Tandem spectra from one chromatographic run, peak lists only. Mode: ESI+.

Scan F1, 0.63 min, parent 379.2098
(379.2094,999)
(245.0435,80)
(198.0466,60)
(159.0767,75)
(133.0611,91)
(120.0810,126)
(110.0712,82)
(72.0812,82)

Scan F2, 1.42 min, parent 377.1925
(377.1944,999)
(178.8858,85)
(152.8248,75)
(136.0759,132)
(116.0707,100)
(90.1219,67)
(86.0965,71)
(72.0810,65)
(70.0654,83)
(53.9460,69)

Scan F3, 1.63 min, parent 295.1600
(244.8859,24)
(137.0791,86)
(136.0757,999)
(132.1016,26)
(126.0220,20)
(119.0492,24)
(110.0712,24)
(86.0965,234)
(84.0808,45)
(72.0810,47)

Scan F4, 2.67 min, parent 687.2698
(687.2676,35)
(590.3048,57)
(589.3018,187)
(563.2847,45)
(467.2350,91)
(466.2328,150)
(465.2255,70)
(464.2167,123)
(450.2058,37)
(438.2032,48)
(344.1691,191)
(343.1654,999)
(180.1017,36)
(91.0576,37)

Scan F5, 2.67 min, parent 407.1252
(326.1554,118)
(325.1519,566)
(281.1631,46)
(203.0880,106)
(202.0838,999)
(184.0730,37)
(146.0576,160)
(86.0965,42)
(72.0811,43)

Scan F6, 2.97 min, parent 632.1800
(553.2365,42)
(552.2307,104)
(536.2631,151)
(535.2226,303)
(534.2195,999)
(518.2523,85)
(411.2513,66)
(393.2413,75)
(148.0037,165)
(134.0446,40)
(126.0221,47)
(86.0965,34)

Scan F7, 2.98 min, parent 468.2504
(468.2494,287)
(345.1767,212)
(344.1732,999)
(343.1653,188)
(285.1593,120)
(271.1437,34)
(231.0982,48)
(156.0768,60)
(110.0711,30)
(107.0856,30)
(95.0856,30)
(86.0965,31)
(81.0700,35)
(70.0654,100)

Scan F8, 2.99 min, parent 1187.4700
(514.2822,156)
(496.2723,136)
(479.2665,233)
(478.2627,999)
(461.2556,135)
(460.2505,517)
(353.2476,160)
(336.2406,142)
(335.2368,788)
(317.2267,239)
(253.1584,127)
(227.1428,126)
(208.0640,286)
(126.0218,389)

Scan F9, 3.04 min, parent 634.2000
(537.2384,315)
(536.2352,999)
(520.2694,229)
(518.2233,83)
(502.2592,85)
(500.2134,61)
(484.2493,102)
(463.2704,45)
(462.2661,80)
(395.2558,136)
(337.2511,67)
(148.0038,340)
(126.0219,41)
(70.0655,48)

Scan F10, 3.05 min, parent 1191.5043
(498.2878,140)
(481.2805,66)
(480.2775,272)
(463.2703,231)
(462.2670,999)
(338.2556,93)
(337.2521,498)
(319.2416,243)
(227.1431,165)
(213.1638,73)
(209.1324,155)
(208.0638,148)
(199.1481,70)
(126.0219,362)

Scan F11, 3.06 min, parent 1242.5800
(533.3270,39)
(498.2872,205)
(481.2810,36)
(480.2783,316)
(463.2707,237)
(462.2675,999)
(338.2553,79)
(337.2519,526)
(320.2444,35)
(319.2416,183)
(227.1431,131)
(209.1328,104)
(208.0637,98)
(126.0223,221)

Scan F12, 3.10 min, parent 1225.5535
(533.3241,64)
(516.2972,70)
(498.2876,180)
(481.2810,56)
(480.2772,230)
(463.2697,231)
(462.2672,999)
(338.2560,56)
(337.2521,421)
(319.2418,185)
(227.1432,123)
(209.1321,96)
(208.0636,107)
(126.0220,278)

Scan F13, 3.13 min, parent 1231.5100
(538.2824,421)
(521.2736,343)
(520.2678,858)
(502.2587,336)
(501.2184,125)
(500.2137,280)
(484.2480,335)
(462.2646,227)
(395.2571,425)
(359.2325,146)
(337.2532,124)
(148.0039,999)
(126.0225,102)
(91.9261,113)

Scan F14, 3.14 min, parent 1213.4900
(538.2819,192)
(520.2703,557)
(503.2648,68)
(502.2593,353)
(484.2480,288)
(464.2680,120)
(463.2710,232)
(462.2690,314)
(395.2544,430)
(338.2586,69)
(337.2523,115)
(319.2398,91)
(148.0039,999)
(126.0222,124)

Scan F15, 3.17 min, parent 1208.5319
(516.2974,67)
(498.2885,279)
(481.2820,86)
(480.2782,412)
(463.2712,234)
(462.2675,999)
(338.2550,97)
(337.2521,514)
(319.2417,239)
(227.1427,159)
(213.1637,68)
(209.1321,149)
(208.0638,121)
(126.0220,352)

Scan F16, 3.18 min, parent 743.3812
(699.3224,74)
(698.3195,368)
(574.2425,49)
(573.2354,77)
(451.1722,251)
(450.1700,999)
(390.1493,56)
(354.2611,50)
(325.1531,79)
(303.1706,53)
(301.1542,180)
(284.1495,57)
(283.1434,88)
(180.1017,60)

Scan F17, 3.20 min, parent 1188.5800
(594.3391,150)
(593.3331,553)
(592.3181,66)
(591.3208,82)
(469.2567,80)
(468.2484,124)
(462.2646,44)
(345.1751,159)
(344.1723,999)
(343.1655,626)

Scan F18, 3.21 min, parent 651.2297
(555.2510,57)
(554.2459,183)
(537.2381,322)
(536.2352,999)
(534.1985,39)
(518.2258,127)
(500.2156,62)
(180.1016,36)

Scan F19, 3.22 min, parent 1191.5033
(594.3375,230)
(593.3303,200)
(498.2904,186)
(480.2782,470)
(463.2695,246)
(462.2665,999)
(345.1776,202)
(344.1722,492)
(337.2529,468)
(319.2420,206)
(227.1431,174)
(209.1324,189)
(208.0638,144)
(126.0220,457)

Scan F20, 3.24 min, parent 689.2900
(469.2509,109)
(468.2494,428)
(400.1252,53)
(399.1219,307)
(344.1721,225)
(343.1657,217)
(304.1730,51)
(303.1695,251)
(301.1541,132)
(275.1390,84)
(181.1054,111)
(180.1018,999)
(124.0759,96)
(120.0807,23)

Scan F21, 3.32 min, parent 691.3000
(536.2371,63)
(471.2671,82)
(470.2650,255)
(400.1260,71)
(399.1222,348)
(345.1805,97)
(305.1859,44)
(302.1573,24)
(301.1539,132)
(275.1385,82)
(181.1055,93)
(180.1019,999)
(166.0862,32)
(126.0912,37)

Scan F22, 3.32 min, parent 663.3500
(663.3412,350)
(617.3353,90)
(577.5613,51)
(542.2535,55)
(228.9405,59)
(219.8388,56)
(195.0170,59)
(177.0069,656)
(167.0224,215)
(149.0122,999)
(140.0680,244)
(131.0014,626)
(70.0655,64)
(56.9653,219)

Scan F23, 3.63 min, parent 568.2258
(563.2229,45)
(545.2056,107)
(528.3385,307)
(527.3344,999)
(527.1952,89)
(526.1862,34)
(483.3426,43)
(447.2426,239)
(446.2264,34)
(430.2304,37)
(429.2315,177)
(428.2188,44)
(411.2206,92)
(121.1014,40)

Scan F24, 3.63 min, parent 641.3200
(498.2222,119)
(398.2084,215)
(308.1119,180)
(306.0961,122)
(303.1686,270)
(301.1541,178)
(280.1172,338)
(262.1077,76)
(219.1128,187)
(208.0967,132)
(206.0809,999)
(180.1020,716)
(166.0865,144)
(162.0913,472)

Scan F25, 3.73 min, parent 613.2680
(498.2882,184)
(481.2806,98)
(480.2777,351)
(463.2704,311)
(462.2672,999)
(338.2556,133)
(337.2524,479)
(319.2416,191)
(227.1433,145)
(213.1638,90)
(209.1324,169)
(208.0635,141)
(180.1019,175)
(126.0219,409)

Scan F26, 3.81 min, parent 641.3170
(542.2530,99)
(431.1841,33)
(398.2057,80)
(308.1123,225)
(304.1724,82)
(303.1697,501)
(301.1543,82)
(280.1179,89)
(206.0814,258)
(181.1057,47)
(180.1019,999)
(162.0921,79)
(140.0684,35)
(124.0759,141)

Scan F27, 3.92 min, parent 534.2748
(511.2578,116)
(493.2474,39)
(466.2557,239)
(465.2527,999)
(462.2699,126)
(448.2458,233)
(447.2419,713)
(429.2321,231)
(412.2239,37)
(411.2209,95)
(337.2516,89)
(159.1164,42)
(145.1016,72)
(126.0221,95)

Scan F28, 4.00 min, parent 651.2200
(537.2399,288)
(536.2349,999)
(500.2077,66)
(402.7569,73)
(339.7531,64)
(333.2560,79)
(326.7417,74)
(312.6948,78)
(184.9827,64)
(154.0416,64)
(140.0682,735)
(126.0222,97)
(90.1281,65)
(81.0700,61)

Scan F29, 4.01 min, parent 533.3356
(511.2573,170)
(493.2473,137)
(488.2661,23)
(483.2628,113)
(465.2524,999)
(462.2697,55)
(447.2421,445)
(429.2317,172)
(411.2198,57)
(126.0223,28)
(95.0857,25)

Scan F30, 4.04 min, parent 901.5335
(856.5222,46)
(855.5237,127)
(511.2600,59)
(493.2462,49)
(483.2592,35)
(466.2579,284)
(465.2523,999)
(448.2452,72)
(447.2421,630)
(431.2799,49)
(429.2337,206)
(411.2219,58)
(405.0468,35)
(129.8634,37)

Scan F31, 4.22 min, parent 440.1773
(354.2031,44)
(353.2007,176)
(336.1927,188)
(335.1893,999)
(318.1808,84)
(317.1784,457)
(173.1326,22)
(159.1169,47)
(135.1171,21)
(121.1012,55)
(107.0855,26)
(105.0698,23)
(95.0858,50)
(81.0701,21)

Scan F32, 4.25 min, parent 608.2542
(586.2448,42)
(585.2386,148)
(568.2320,161)
(567.2286,515)
(488.2770,347)
(487.2728,999)
(484.3011,34)
(470.2653,221)
(469.2621,776)
(451.2534,136)
(197.0804,94)
(180.1025,33)
(133.1010,34)
(126.0216,37)

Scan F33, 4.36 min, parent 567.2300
(567.2306,201)
(488.2799,43)
(487.2744,295)
(470.2676,342)
(469.2627,999)
(467.6530,30)
(452.2525,40)
(451.2566,40)
(416.3272,34)
(140.0682,44)
(121.1010,37)
(119.0852,32)
(109.1011,37)
(107.0851,38)

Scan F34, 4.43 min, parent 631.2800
(631.2779,105)
(387.7882,71)
(365.1389,73)
(348.1327,118)
(347.1283,999)
(329.1168,267)
(240.0538,79)
(140.0685,378)
(121.1215,67)
(115.0758,71)

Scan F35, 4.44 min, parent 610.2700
(570.2490,106)
(569.2449,278)
(489.2885,166)
(478.2632,168)
(472.2805,259)
(471.2776,999)
(356.0710,121)
(355.0703,258)
(335.2370,96)
(299.0610,124)
(285.0089,151)
(239.0945,127)
(126.0221,108)
(91.0574,214)

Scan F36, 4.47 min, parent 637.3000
(637.2961,171)
(504.3138,203)
(347.1347,324)
(336.1379,96)
(335.1344,999)
(313.1523,198)
(225.0695,72)
(224.0659,999)
(212.0657,195)
(211.0581,77)
(210.0498,67)
(180.1022,72)
(140.0686,72)
(126.0221,71)

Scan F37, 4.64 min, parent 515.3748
(515.3722,999)
(473.0937,27)
(399.3274,46)
(304.2679,34)
(213.1645,32)
(133.1009,31)
(126.0218,102)
(119.0861,35)
(109.1016,31)
(95.0855,42)
(91.9251,39)
(81.0702,43)

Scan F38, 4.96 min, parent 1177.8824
(375.2892,59)
(358.2822,177)
(357.2789,999)
(339.2683,113)
(321.2573,37)
(247.1688,27)
(243.2107,24)
(221.1535,36)
(215.1794,43)
(195.1380,42)
(189.1635,27)
(175.1480,26)
(161.1327,26)
(135.1169,32)

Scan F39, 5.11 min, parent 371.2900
(371.2951,990)
(235.1699,999)
(215.1790,527)
(161.1325,568)
(149.1323,435)
(147.1171,658)
(135.1166,585)
(121.1012,533)
(109.1012,617)
(107.0856,493)
(95.0855,921)
(90.9767,576)
(85.0283,981)
(81.0700,909)

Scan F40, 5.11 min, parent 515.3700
(515.3662,999)
(323.2548,36)
(201.1643,38)
(161.1322,35)
(145.1010,45)
(126.0218,59)
(123.0803,35)
(121.1015,35)
(109.1010,67)
(107.0854,49)
(95.0856,70)
(83.0860,41)
(81.0698,41)
(67.0544,40)

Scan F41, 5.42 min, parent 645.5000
(459.2817,82)
(374.0964,29)
(346.2410,197)
(345.2379,999)
(328.1488,22)
(306.9563,23)
(211.0689,43)
(177.1122,98)
(133.0860,421)
(121.0646,26)
(90.0633,29)
(89.0598,590)
(87.0440,32)
(59.0498,23)

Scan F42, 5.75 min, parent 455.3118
(455.3128,339)
(174.0241,89)
(173.0209,999)

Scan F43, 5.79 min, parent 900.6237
(434.3021,339)
(433.2989,999)
(325.0781,90)
(283.0854,82)
(281.1044,152)
(267.0898,73)
(254.9624,97)
(232.9957,77)
(229.0013,791)
(214.9857,173)
(213.0065,219)
(197.0120,67)
(147.1205,292)
(91.0574,172)

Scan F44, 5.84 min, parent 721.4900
(231.2138,99)
(217.1981,325)
(147.1199,999)
(133.1045,184)
(129.1095,152)
(105.0730,232)
(93.0368,118)
(91.0574,695)
(83.0856,84)
(79.0213,89)
(77.0420,205)
(75.0263,125)
(73.0472,206)
(61.0109,94)

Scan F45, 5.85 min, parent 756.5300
(434.3009,379)
(433.2981,999)
(307.2121,166)
(283.0849,64)
(281.1053,112)
(267.0890,109)
(247.0118,138)
(239.1138,64)
(229.0015,700)
(214.9862,328)
(213.0063,173)
(198.9911,66)
(197.0113,61)
(91.0574,143)

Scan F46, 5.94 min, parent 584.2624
(584.2628,58)
(538.5383,31)
(300.3080,31)
(300.1417,121)
(299.3041,36)
(299.1382,999)
(287.1339,46)
(286.1306,293)
(283.2816,111)
(282.2760,135)
(281.2948,46)
(271.1078,27)
(227.1174,60)
(211.0863,31)

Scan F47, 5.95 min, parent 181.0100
(171.9776,42)
(164.0820,115)
(148.9618,57)
(141.0659,37)
(140.9958,197)
(140.0818,36)
(139.9879,891)
(139.0979,39)
(125.9723,69)
(117.9795,29)
(116.9719,999)
(114.9563,36)
(98.9613,88)
(57.9352,35)

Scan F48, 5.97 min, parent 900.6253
(579.3721,128)
(434.3027,288)
(433.2981,999)
(339.0931,109)
(283.0842,108)
(281.1057,175)
(254.9995,114)
(254.9623,182)
(240.9841,144)
(229.0015,576)
(214.9856,207)
(213.0066,159)
(147.1203,264)
(91.0573,175)

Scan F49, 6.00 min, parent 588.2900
(588.2953,44)
(302.1574,108)
(301.1540,999)
(299.1383,23)
(289.1506,57)
(288.1462,352)
(273.1600,36)
(273.1234,73)

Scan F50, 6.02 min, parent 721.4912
(217.1981,136)
(147.1199,999)
(133.1042,218)
(129.1097,92)
(105.0730,377)
(93.0366,194)
(91.0574,863)
(83.0856,84)
(79.0212,97)
(77.0420,221)
(75.0264,185)
(73.0471,295)
(61.0109,143)
(59.0316,106)

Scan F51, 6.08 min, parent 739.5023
(434.2994,366)
(433.2986,999)
(325.0766,91)
(307.2114,141)
(297.0997,84)
(283.0843,123)
(281.1047,162)
(267.0896,156)
(247.0119,130)
(229.0016,732)
(214.9856,233)
(213.0063,240)
(197.0120,85)
(171.0142,98)

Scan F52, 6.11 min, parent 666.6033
(643.5834,54)
(558.5575,32)
(441.7684,37)
(391.3065,195)
(386.0671,34)
(303.9020,31)
(235.7286,34)
(172.0135,71)
(171.0141,999)
(155.0190,177)
(153.0033,153)
(66.0616,25)

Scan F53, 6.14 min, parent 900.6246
(434.3022,253)
(433.2986,999)
(325.0787,178)
(281.1054,130)
(267.0899,167)
(254.9987,164)
(254.9625,150)
(247.0123,126)
(240.9837,128)
(229.0013,595)
(214.9857,285)
(213.0068,171)
(147.1198,203)
(91.0575,180)

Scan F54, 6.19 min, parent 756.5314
(434.2987,392)
(433.2985,999)
(307.2111,200)
(299.0602,116)
(297.0992,114)
(283.0839,143)
(281.1041,212)
(267.0893,127)
(247.0113,124)
(229.0020,611)
(214.9865,212)
(213.0070,230)
(197.0118,128)
(171.0142,72)

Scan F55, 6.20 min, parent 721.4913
(217.1979,194)
(147.1200,999)
(133.1041,216)
(129.1092,109)
(119.0888,83)
(105.0730,313)
(93.0368,197)
(91.0574,754)
(83.0857,89)
(79.0211,96)
(77.0420,172)
(75.0265,91)
(73.0472,176)
(61.0109,85)

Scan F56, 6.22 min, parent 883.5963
(434.2977,249)
(433.2990,999)
(339.0897,79)
(325.0775,92)
(283.0845,87)
(267.0905,81)
(256.9780,79)
(254.9986,101)
(254.9624,97)
(240.9843,104)
(229.0008,717)
(214.9854,300)
(147.1198,248)
(91.0576,208)

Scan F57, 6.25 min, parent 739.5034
(434.3005,272)
(433.2984,999)
(307.2111,175)
(297.1003,90)
(283.0840,130)
(281.1043,153)
(267.0896,159)
(247.0117,140)
(230.0020,96)
(229.0014,696)
(214.9855,345)
(213.0066,223)
(197.0108,130)
(171.0134,112)

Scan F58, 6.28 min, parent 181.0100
(171.9776,43)
(164.0818,45)
(148.9617,57)
(140.9958,173)
(139.9878,847)
(139.0978,21)
(132.9667,27)
(125.9722,63)
(117.9795,26)
(116.9719,999)
(115.9641,27)
(114.9563,44)
(98.9612,92)
(57.9352,40)

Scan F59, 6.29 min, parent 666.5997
(629.1932,29)
(621.1107,31)
(558.2418,27)
(392.3072,38)
(391.3065,208)
(343.3816,24)
(251.3006,27)
(172.0142,46)
(171.0141,999)
(155.0195,175)
(153.0035,123)
(80.0766,20)

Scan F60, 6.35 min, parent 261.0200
(239.0037,29)
(238.0007,369)
(219.9916,34)
(217.0271,27)
(202.9849,27)
(195.0147,78)
(194.0110,999)
(177.0040,30)
(176.0004,414)
(170.9951,209)
(152.9843,136)
(152.0004,69)
(128.9847,80)
(107.0602,32)

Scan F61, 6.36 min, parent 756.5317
(434.3000,370)
(433.2987,999)
(307.2123,189)
(283.0848,37)
(281.1052,96)
(267.0899,144)
(247.0125,104)
(239.1149,39)
(229.0013,384)
(214.9861,132)
(213.0068,114)
(197.0117,97)
(171.0139,46)
(91.0572,44)

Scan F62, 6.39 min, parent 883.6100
(434.2993,298)
(433.2982,999)
(339.0932,107)
(325.0767,129)
(281.1059,108)
(254.9642,95)
(247.0115,97)
(240.9829,110)
(229.0013,776)
(214.9861,250)
(213.0063,127)
(197.0119,107)
(147.1196,376)
(91.0575,235)

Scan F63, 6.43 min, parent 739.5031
(434.3000,332)
(433.2985,999)
(307.2108,179)
(283.0850,140)
(281.1052,160)
(267.0897,145)
(247.0118,207)
(232.9966,129)
(230.0014,128)
(229.0015,985)
(214.9857,404)
(213.0067,266)
(197.0119,163)
(171.0139,146)

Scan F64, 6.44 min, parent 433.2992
(433.2986,139)
(297.1012,121)
(267.0881,82)
(253.9047,64)
(247.0112,273)
(232.9969,92)
(229.0014,999)
(214.9859,422)
(213.0071,317)
(198.9910,101)
(197.0111,107)
(133.9744,107)
(115.9638,96)
(71.0859,63)

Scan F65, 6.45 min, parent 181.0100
(171.9776,47)
(164.0818,36)
(148.9618,62)
(140.9958,174)
(139.9878,855)
(132.9668,22)
(125.9722,64)
(117.9795,27)
(116.9719,999)
(115.9641,29)
(114.9562,42)
(98.9612,93)
(57.9352,35)

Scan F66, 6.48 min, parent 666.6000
(577.2808,34)
(469.4170,31)
(391.3070,65)
(339.0409,31)
(172.0133,69)
(171.0141,999)
(155.0190,185)
(153.0033,185)
(75.0295,25)

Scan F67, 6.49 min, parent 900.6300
(509.2964,129)
(434.3017,300)
(433.2983,999)
(325.0770,139)
(283.0851,120)
(281.1057,100)
(267.0894,125)
(254.9627,138)
(229.0014,660)
(214.9857,204)
(213.0064,133)
(197.0116,111)
(147.1202,201)
(91.0575,151)

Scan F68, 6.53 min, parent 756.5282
(434.2993,332)
(433.2986,999)
(307.2099,215)
(283.0844,38)
(281.1053,111)
(267.0902,123)
(247.0112,103)
(232.9957,48)
(230.0026,42)
(229.0014,465)
(214.9853,201)
(213.0068,175)
(197.0111,51)
(171.0134,54)

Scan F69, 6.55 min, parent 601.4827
(601.4855,442)
(297.0995,73)
(283.0849,85)
(281.1066,84)
(247.0121,136)
(230.0014,77)
(229.0020,999)
(214.9854,522)
(214.0060,77)
(213.0062,291)
(198.9910,67)
(197.0116,162)
(92.0045,60)

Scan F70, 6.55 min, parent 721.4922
(231.2135,116)
(217.1987,304)
(161.1360,79)
(147.1199,999)
(133.1043,155)
(129.1089,94)
(105.0730,178)
(93.0366,109)
(91.0574,529)
(77.0420,171)
(75.0263,80)
(73.0470,229)
(61.0108,88)
(59.0317,80)

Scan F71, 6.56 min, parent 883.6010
(434.3010,375)
(433.2968,999)
(325.0758,255)
(283.0844,138)
(281.1051,167)
(267.0906,107)
(254.9986,164)
(254.9623,301)
(247.0126,142)
(240.9828,110)
(229.0012,933)
(214.9860,382)
(197.0107,118)
(147.1199,152)

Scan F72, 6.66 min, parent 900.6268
(434.3015,235)
(433.2982,999)
(325.0778,118)
(283.0843,105)
(267.0893,145)
(254.9617,162)
(247.0117,110)
(240.9840,109)
(229.0012,675)
(214.9859,245)
(213.0070,229)
(197.0116,100)
(147.1198,252)
(91.0573,155)

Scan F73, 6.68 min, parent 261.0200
(238.0007,312)
(219.9907,65)
(217.0271,30)
(214.9852,23)
(202.9842,25)
(195.0149,101)
(194.0110,999)
(184.9743,57)
(177.0032,27)
(176.0003,389)
(170.9953,210)
(156.9803,25)
(152.9846,126)
(128.9844,71)

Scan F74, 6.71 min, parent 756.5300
(434.3015,306)
(433.2986,999)
(307.2117,195)
(297.1001,45)
(283.0860,75)
(281.1054,48)
(267.0898,90)
(247.0116,46)
(239.1127,39)
(229.0016,411)
(214.9856,92)
(213.0065,128)
(197.0113,84)
(171.0139,40)

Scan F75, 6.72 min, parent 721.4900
(231.2133,115)
(217.1985,215)
(147.1200,999)
(133.1043,210)
(105.0730,300)
(93.0367,158)
(91.0574,788)
(83.0858,96)
(79.0212,121)
(77.0420,204)
(75.0264,101)
(73.0471,245)
(61.0109,106)
(59.0316,98)

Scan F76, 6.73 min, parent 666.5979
(391.4189,25)
(391.3051,132)
(305.8569,24)
(251.3014,28)
(174.2036,26)
(172.0148,43)
(171.0140,999)
(155.0190,220)
(153.0039,171)
(115.9636,26)
(98.0949,23)

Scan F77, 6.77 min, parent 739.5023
(434.3004,291)
(433.2987,999)
(307.2115,162)
(283.0835,90)
(281.1046,114)
(267.0896,102)
(247.0117,106)
(232.9964,80)
(230.0023,76)
(229.0015,589)
(214.9858,227)
(213.0067,188)
(197.0117,103)
(171.0136,93)

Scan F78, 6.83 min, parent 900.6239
(434.2997,279)
(433.2985,999)
(325.0766,155)
(281.1054,139)
(267.0893,133)
(254.9978,100)
(254.9639,146)
(247.0122,108)
(230.0023,94)
(229.0014,661)
(214.9859,234)
(213.0053,206)
(147.1199,230)
(91.0574,148)

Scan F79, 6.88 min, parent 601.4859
(247.0123,304)
(232.9957,102)
(229.0013,999)
(214.9850,472)
(213.0065,139)
(198.9906,136)
(198.9433,87)
(197.0114,132)
(162.0408,65)
(115.9637,92)
(91.9258,142)

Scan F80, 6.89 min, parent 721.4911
(231.2134,93)
(217.1984,282)
(161.1355,90)
(147.1200,999)
(133.1043,191)
(129.1097,99)
(105.0731,256)
(93.0367,149)
(91.0574,706)
(79.0211,89)
(77.0420,210)
(75.0263,104)
(73.0471,199)
(61.0109,111)

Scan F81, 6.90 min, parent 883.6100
(434.3024,321)
(433.2971,999)
(409.1722,119)
(325.0765,149)
(283.0862,128)
(281.1046,147)
(256.9785,132)
(254.9623,268)
(247.0119,121)
(229.0015,829)
(214.9862,329)
(213.0065,344)
(147.1200,333)
(91.0576,181)

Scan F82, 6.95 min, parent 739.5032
(434.3015,300)
(433.2982,999)
(307.2119,206)
(283.0852,115)
(281.1045,153)
(267.0898,134)
(254.9622,112)
(247.0124,142)
(232.9959,103)
(229.0014,701)
(214.9857,276)
(213.0067,195)
(197.0115,153)
(171.0142,128)

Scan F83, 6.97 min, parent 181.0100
(171.9777,48)
(164.0819,35)
(148.9618,70)
(140.9958,171)
(139.9878,870)
(132.9668,22)
(125.9722,59)
(117.9798,20)
(116.9719,999)
(115.9641,25)
(114.9562,47)
(98.9612,87)
(57.9352,38)

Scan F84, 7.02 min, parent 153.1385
(153.1386,594)
(133.9747,94)
(126.0661,111)
(115.9640,170)
(112.0179,93)
(111.0203,130)
(110.0712,108)
(101.0111,165)
(100.0142,204)
(98.0072,230)
(97.0095,420)
(90.0007,92)
(89.0020,561)
(88.0043,999)

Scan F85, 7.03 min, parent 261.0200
(238.0010,356)
(219.9902,70)
(214.9846,33)
(202.9851,31)
(195.0142,110)
(194.0110,999)
(184.9748,38)
(178.9872,37)
(176.0005,434)
(170.9951,196)
(152.9842,128)
(128.9847,33)
(107.0602,26)
(91.9249,25)

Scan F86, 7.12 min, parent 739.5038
(434.3006,406)
(433.2982,999)
(307.2106,214)
(281.1053,218)
(267.0897,141)
(254.9621,79)
(247.0123,181)
(239.1133,152)
(229.0017,952)
(214.9860,390)
(213.0067,329)
(198.9903,150)
(197.0119,150)
(171.0133,148)

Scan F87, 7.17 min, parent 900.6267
(579.3757,118)
(434.3014,335)
(433.2986,999)
(339.0924,65)
(325.0771,120)
(283.0847,70)
(281.1061,68)
(267.0899,121)
(254.9988,106)
(229.0017,500)
(214.9857,164)
(213.0071,161)
(147.1204,260)
(91.0574,164)

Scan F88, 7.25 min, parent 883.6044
(433.2964,614)
(325.0769,100)
(283.0853,95)
(256.9782,92)
(254.9623,74)
(247.0107,83)
(229.0029,521)
(217.1988,83)
(214.9863,233)
(197.0123,85)
(147.1201,257)
(144.0170,74)
(91.0574,77)
(69.0451,999)

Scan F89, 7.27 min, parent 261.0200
(238.0001,373)
(219.0878,55)
(202.1331,47)
(195.0153,51)
(194.0111,999)
(189.0915,50)
(176.0010,347)
(170.9951,165)
(152.9844,170)
(152.0001,48)
(128.9842,55)
(90.9767,77)
(58.0655,147)
(57.0704,48)

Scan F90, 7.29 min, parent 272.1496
(272.1502,999)
(232.1271,24)
(232.0688,190)
(231.1437,67)
(231.1241,260)
(230.1402,521)
(213.1138,22)
(190.0969,27)
(162.9982,45)
(150.0666,17)
(149.0711,55)
(135.0036,16)
(124.0873,25)
(64.9778,48)

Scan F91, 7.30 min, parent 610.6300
(565.5670,283)
(356.0706,127)
(355.0700,457)
(327.3365,115)
(311.3146,238)
(310.3082,696)
(309.3267,223)
(299.3053,220)
(285.0086,247)
(282.2779,999)
(281.2946,335)
(239.0956,127)
(91.0573,502)
(73.0470,231)

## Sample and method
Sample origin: Mus musculus
MS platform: Q Exactive
Study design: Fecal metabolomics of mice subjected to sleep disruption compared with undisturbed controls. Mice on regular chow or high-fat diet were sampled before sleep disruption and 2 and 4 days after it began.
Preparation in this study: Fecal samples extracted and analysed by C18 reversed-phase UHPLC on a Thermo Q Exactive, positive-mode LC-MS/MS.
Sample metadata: method: C18 RP UHPLC, Q Exactive, positive mode; strain: C57BL/6N; latitude and longitude as deposited: 42.06 N, 87.67 W; time: before sleep disruption; medium: high-fat diet; treatment: sleep disruption; material: feces
Study: ONR MouseStudy
Repository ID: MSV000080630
